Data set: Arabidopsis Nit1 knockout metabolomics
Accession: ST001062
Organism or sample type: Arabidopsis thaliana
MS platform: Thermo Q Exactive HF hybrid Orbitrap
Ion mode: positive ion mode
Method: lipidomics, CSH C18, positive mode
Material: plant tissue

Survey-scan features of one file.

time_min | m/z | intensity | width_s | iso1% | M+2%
12.06 | 1091.8086 | 2.6e6 | 2 | 171 | -
12.06 | 1091.3080 | 9.2e5 | 2 | - | -
12.06 | 1061.8251 | 8.3e5 | 2 | 135 | -
12.09 | 1128.3169 | 2.0e6 | 2 | 203 | -
12.09 | 1099.3343 | 9.6e5 | 2 | 106 | -
12.09 | 947.8561 | 5.7e5 | 1 | 75 | -
12.09 | 1195.1243 | 5.2e5 | 2 | 96 | -
12.09 | 613.5718 | 4.9e5 | 2 | 62 | -
12.11 | 1165.3264 | 2.3e6 | 2 | 222 | -
12.11 | 1136.3426 | 1.3e6 | 2 | 94 | -
12.11 | 135.0839 | 3.9e5 | 11 | - | -
12.11 | 663.4544 | 3.8e5 | 14 | - | -
12.11 | 545.5088 | 3.6e5 | 3 | - | -
12.11 | 210.0844 | 3.4e5 | 4 | - | -
12.12 | 1173.8519 | 1.4e6 | 1 | 58 | -
12.12 | 1172.8535 | 7.1e5 | 1 | - | -
12.12 | 982.9326 | 5.0e5 | 3 | 62 | -
12.14 | 535.4308 | 9.2e5 | 3 | 50 | -
12.14 | 214.0328 | 4.2e5 | 24 | - | -
12.16 | 996.9487 | 8.7e5 | 2 | - | -
12.17 | 970.9331 | 2.7e6 | 2 | 72 | 21
12.17 | 613.5712 | 4.5e5 | 2 | 47 | -
12.18 | 130.1615 | 7.2e5 | 10 | - | -
12.18 | 121.0286 | 5.4e5 | 36 | - | -
12.19 | 397.3835 | 3.6e5 | 2 | - | -
12.22 | 131.1626 | 3.7e6 | 6 | - | -
12.22 | 149.0312 | 4.4e5 | 4 | - | -
12.23 | 214.0743 | 8.6e5 | 12 | - | -
12.24 | 998.9644 | 1.4e6 | 2 | 65 | 30
12.25 | 149.0302 | 4.7e5 | 16 | - | -
12.27 | 397.3834 | 3.2e5 | 2 | - | -
12.27 | 160.0230 | 7.5e5 | 64 | - | -
12.27 | 149.0165 | 6.4e5 | 12 | 14 | -
12.27 | 130.1535 | 3.6e5 | 10 | - | -
12.29 | 367.2679 | 2.3e6 | 43 | - | -
12.29 | 1026.9953 | 7.7e5 | 2 | 82 | -
12.29 | 213.1913 | 5.1e5 | 33 | - | -
12.30 | 225.2096 | 1.0e6 | 33 | - | -
12.30 | 239.2250 | 4.1e5 | 9 | - | -
12.30 | 493.4089 | 4.0e5 | 7 | - | -
12.32 | 211.1939 | 1.5e6 | 36 | - | -
12.32 | 367.3365 | 1.5e6 | 2 | 25 | -
12.32 | 492.4053 | 1.4e6 | 20 | - | -
12.32 | 338.3421 | 9.2e5 | 36 | 25 | -
12.32 | 1042.9907 | 4.7e5 | 2 | 67 | -
12.32 | 419.3161 | 4.7e5 | 20 | - | -
12.32 | 279.1827 | 3.7e5 | 27 | - | -
12.33 | 532.4401 | 6.8e5 | 49 | - | -
12.35 | 214.1441 | 3.4e5 | 4 | - | -
12.35 | 214.0804 | 1.7e6 | 32 | - | -
12.35 | 279.1453 | 7.5e5 | 33 | - | -
12.36 | 1049.9619 | 3.6e6 | 3 | 76 | 30
12.36 | 1027.9797 | 3.5e6 | 2 | 71 | 27
12.36 | 659.6348 | 2.5e6 | 2 | 44 | 13
12.36 | 1115.0847 | 1.4e6 | 3 | 83 | 36
12.36 | 1129.0980 | 4.9e5 | 2 | 69 | -
12.38 | 130.1615 | 7.9e5 | 6 | - | -
12.39 | 144.1750 | 1.2e6 | 60 | - | -
12.39 | 149.0171 | 6.9e5 | 16 | - | -
12.40 | 338.2332 | 6.7e5 | 46 | 15 | -
12.40 | 214.1476 | 4.5e5 | 30 | - | -
12.42 | 227.2067 | 4.7e5 | 3 | - | -
12.42 | 149.0307 | 4.9e5 | 5 | - | -
12.43 | 135.0840 | 4.7e5 | 12 | - | -
12.44 | 214.0342 | 4.3e5 | 16 | - | -
12.45 | 213.2311 | 3.9e5 | 2 | - | -
12.45 | 214.9540 | 3.9e5 | 3 | - | -
12.46 | 352.2488 | 9.7e5 | 49 | - | -
12.46 | 857.7394 | 7.6e5 | 3 | 52 | -
12.46 | 214.0709 | 6.2e5 | 15 | - | -
12.46 | 301.1951 | 3.3e5 | 8 | - | -
12.48 | 159.0306 | 9.8e5 | 59 | - | -
12.48 | 279.1414 | 9.6e5 | 58 | - | -
12.49 | 419.3161 | 4.0e5 | 15 | - | -
12.52 | 323.1970 | 1.2e6 | 26 | - | -
12.52 | 283.2749 | 5.2e5 | 37 | - | -
12.52 | 237.0758 | 3.9e5 | 5 | - | -
12.52 | 368.2705 | 3.9e5 | 28 | - | -
12.53 | 121.0287 | 5.6e5 | 22 | - | -
12.53 | 435.3225 | 5.2e5 | 15 | - | -
12.53 | 371.2410 | 5.0e5 | 19 | - | -
12.53 | 256.8211 | 4.0e5 | 7 | - | -
12.53 | 359.1001 | 3.5e5 | 5 | - | -
12.53 | 214.1057 | 6.9e5 | 54 | - | -
12.54 | 149.0165 | 6.4e5 | 10 | - | -
12.54 | 130.1536 | 3.7e5 | 14 | - | -
12.55 | 214.0308 | 3.7e5 | 7 | - | -
12.55 | 159.0113 | 1.8e6 | 20 | - | -
12.55 | 265.1440 | 6.5e5 | 31 | - | -
12.55 | 210.0845 | 5.5e5 | 2 | - | -
12.55 | 342.1921 | 3.6e5 | 11 | - | -
12.56 | 130.1615 | 8.5e5 | 5 | - | -
12.57 | 279.1740 | 8.2e5 | 20 | - | -
12.57 | 151.0276 | 5.3e5 | 20 | - | -
12.58 | 369.3522 | 4.6e5 | 2 | - | -
12.58 | 135.0839 | 4.1e5 | 4 | - | -
12.61 | 167.0341 | 1.2e6 | 17 | - | -
12.61 | 209.0812 | 3.7e6 | 9 | - | -
12.61 | 191.0706 | 3.2e6 | 9 | 10 | -
12.61 | 380.2800 | 2.0e6 | 45 | - | -
